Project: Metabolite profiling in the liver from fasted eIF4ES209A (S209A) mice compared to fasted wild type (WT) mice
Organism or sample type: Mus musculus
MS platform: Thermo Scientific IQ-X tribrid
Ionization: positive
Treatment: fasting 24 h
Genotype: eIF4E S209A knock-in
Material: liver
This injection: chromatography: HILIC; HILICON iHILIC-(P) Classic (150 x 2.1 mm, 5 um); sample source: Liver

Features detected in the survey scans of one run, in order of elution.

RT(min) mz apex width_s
8.18 344.135 2.5e4 6
8.18 273.108 2.4e4 8
8.20 250.051 2.1e5 8
8.20 330.074 1.5e5 11
8.20 258.038 1.4e5 6
8.20 384.116 1.4e5 9
8.20 246.156 1.3e5 9
8.20 381.104 1.2e5 6
8.20 246.097 9.5e4 16
8.20 198.085 8.3e4 6
8.20 811.748 7.5e4 11
8.20 376.146 4.3e4 12
8.20 70.065 4.1e4 11
8.20 158.093 2.4e4 8
8.20 85.028 2.4e4 11
8.23 158.045 2.8e5 9
8.23 631.003 2.3e5 9
8.23 113.071 1.8e5 9
8.23 115.087 1.1e5 9
8.23 214.011 1.1e5 6
8.23 609.313 8.0e4 11
8.23 177.100 5.6e4 6
8.23 374.145 5.3e4 9
8.23 318.101 5.3e4 8
8.23 609.063 5.2e4 11
8.23 112.039 4.8e4 9
8.23 114.055 4.2e4 12
8.23 246.080 4.1e4 33
8.23 140.034 3.9e4 6
8.23 200.650 3.7e4 37
8.23 133.097 3.3e4 6
8.23 822.561 3.2e4 14
8.23 609.815 2.6e4 11
8.23 345.079 2.5e4 20
8.23 141.066 2.5e4 39
8.25 120.066 2.5e5 23
8.25 145.061 7.4e4 8
8.25 176.094 4.5e4 9
8.25 308.070 3.0e4 17
8.25 147.070 2.5e4 26
